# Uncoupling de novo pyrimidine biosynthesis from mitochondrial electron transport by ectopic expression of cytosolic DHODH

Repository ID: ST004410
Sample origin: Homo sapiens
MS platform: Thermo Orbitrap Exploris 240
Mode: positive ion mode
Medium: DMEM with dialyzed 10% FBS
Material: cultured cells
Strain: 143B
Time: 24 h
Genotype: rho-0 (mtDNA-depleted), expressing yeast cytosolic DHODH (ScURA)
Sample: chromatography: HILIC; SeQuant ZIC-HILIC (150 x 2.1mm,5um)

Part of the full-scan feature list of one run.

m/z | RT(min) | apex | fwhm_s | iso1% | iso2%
180.087 | 3.28 | 1.7e5 | 9 | - | -
203.139 | 3.28 | 1.1e5 | 14 | - | -
218.139 | 3.28 | 6.8e4 | 14 | - | -
194.085 | 3.30 | 8.7e5 | 11 | - | -
162.076 | 3.30 | 8.8e4 | 11 | - | -
271.075 | 3.33 | 2.5e5 | 42 | - | -
146.118 | 3.33 | 1.5e5 | 13 | - | -
230.248 | 3.34 | 3.9e5 | 33 | 16 | -
327.192 | 3.34 | 7.8e4 | 34 | - | -
114.066 | 3.39 | 6.1e5 | 11 | 4 | -
115.087 | 3.39 | 1.1e5 | 11 | - | -
240.144 | 3.39 | 8.9e4 | 14 | - | -
194.085 | 3.42 | 1.1e6 | 6 | - | -
192.069 | 3.42 | 1.2e5 | 10 | - | -
212.090 | 3.42 | 6.8e4 | 17 | - | -
265.140 | 3.45 | 1.1e5 | 22 | - | -
294.155 | 3.45 | 8.2e4 | 22 | - | -
189.073 | 3.47 | 7.9e5 | 11 | 8 | -
297.166 | 3.47 | 2.3e5 | 16 | - | -
229.155 | 3.47 | 6.9e4 | 19 | - | -
166.080 | 3.48 | 1.8e5 | 13 | - | -
212.102 | 3.52 | 9.2e4 | 36 | - | -
263.110 | 3.52 | 8.9e4 | 11 | - | -
326.216 | 3.52 | 8.6e4 | 24 | - | -
166.081 | 3.53 | 3.6e5 | 16 | - | -
167.083 | 3.53 | 2.9e5 | 7 | - | -
193.095 | 3.53 | 1.3e5 | 20 | - | -
361.075 | 3.53 | 1.0e5 | 18 | - | -
754.536 | 3.53 | 9.6e4 | 14 | - | -
397.111 | 3.53 | 7.7e4 | 12 | - | -
210.050 | 3.55 | 6.4e5 | 17 | 11 | -
280.154 | 3.55 | 1.4e5 | 33 | - | -
260.124 | 3.55 | 1.1e5 | 17 | - | -
227.139 | 3.55 | 9.0e4 | 32 | - | -
239.100 | 3.55 | 8.6e4 | 20 | - | -
421.138 | 3.55 | 8.5e4 | 19 | - | -
772.585 | 3.55 | 7.4e4 | 16 | - | -
325.212 | 3.56 | 4.6e5 | 23 | - | -
235.129 | 3.56 | 2.2e5 | 18 | - | -
707.542 | 3.56 | 1.8e5 | 13 | 21 | -
784.586 | 3.56 | 1.5e5 | 19 | - | -
809.588 | 3.56 | 8.9e4 | 16 | - | -
184.118 | 3.56 | 8.8e4 | 14 | - | -
704.523 | 3.56 | 8.2e4 | 18 | - | -
166.082 | 3.58 | 7.5e5 | 12 | - | -
787.604 | 3.58 | 2.6e5 | 18 | 30 | -
188.068 | 3.58 | 2.3e5 | 15 | - | -
107.049 | 3.58 | 1.3e5 | 14 | - | -
371.193 | 3.58 | 1.2e5 | 15 | - | -
320.295 | 3.58 | 1.1e5 | 46 | - | -
810.601 | 3.58 | 1.1e5 | 15 | - | -
367.198 | 3.58 | 9.5e4 | 9 | - | -
178.006 | 3.58 | 8.6e4 | 18 | - | -
678.507 | 3.58 | 7.2e4 | 14 | - | -
203.103 | 3.59 | 8.6e5 | 17 | 11 | -
166.090 | 3.59 | 5.7e5 | 15 | - | -
759.573 | 3.59 | 2.1e5 | 15 | - | -
746.571 | 3.59 | 1.5e5 | 14 | 43 | -
377.174 | 3.59 | 1.3e5 | 14 | - | -
240.143 | 3.59 | 1.3e5 | 61 | - | -
747.609 | 3.59 | 1.1e5 | 8 | - | -
332.170 | 3.59 | 1.1e5 | 11 | - | -
226.926 | 3.59 | 9.8e4 | 15 | - | -
232.129 | 3.59 | 8.8e4 | 17 | - | -
215.139 | 3.59 | 8.3e4 | 15 | - | -
227.103 | 3.59 | 6.7e4 | 30 | - | -
150.076 | 3.59 | 6.6e4 | 16 | - | -
406.207 | 3.59 | 6.3e4 | 6 | - | -
352.047 | 3.59 | 6.3e4 | 10 | - | -
761.589 | 3.61 | 5.7e5 | 21 | 25 | -
167.083 | 3.61 | 4.4e5 | 5 | - | -
103.054 | 3.61 | 4.3e5 | 14 | - | -
190.086 | 3.61 | 3.5e5 | 13 | - | -
186.076 | 3.61 | 3.2e5 | 16 | - | -
237.087 | 3.61 | 1.5e5 | 13 | - | -
734.570 | 3.61 | 1.4e5 | 17 | 60 | -
718.575 | 3.61 | 1.3e5 | 19 | - | -
213.095 | 3.61 | 1.1e5 | 14 | - | -
785.589 | 3.61 | 8.8e4 | 16 | - | -
552.164 | 3.61 | 8.3e4 | 7 | - | -
459.285 | 3.61 | 7.7e4 | 15 | - | -
295.028 | 3.61 | 7.4e4 | 11 | - | -
478.255 | 3.61 | 6.7e4 | 9 | - | -
195.123 | 3.62 | 6.6e5 | 50 | - | -
114.091 | 3.62 | 6.3e5 | 10 | - | -
319.055 | 3.62 | 1.6e5 | 17 | - | -
250.129 | 3.62 | 1.1e5 | 11 | - | -
556.363 | 3.62 | 8.4e4 | 14 | - | -
409.067 | 3.62 | 6.9e4 | 12 | - | -
404.218 | 3.64 | 6.7e5 | 15 | 25 | -
131.049 | 3.64 | 4.6e5 | 14 | - | -
786.601 | 3.64 | 4.5e5 | 20 | - | -
340.187 | 3.64 | 2.5e5 | 15 | - | -
234.134 | 3.64 | 2.0e5 | 21 | - | -
330.060 | 3.64 | 1.3e5 | 17 | - | -
279.155 | 3.64 | 1.1e5 | 17 | - | -
246.170 | 3.64 | 1.0e5 | 18 | - | -
354.036 | 3.64 | 7.2e4 | 32 | - | -
229.118 | 3.64 | 6.4e4 | 24 | - | -
149.060 | 3.65 | 7.9e5 | 10 | 13 | -
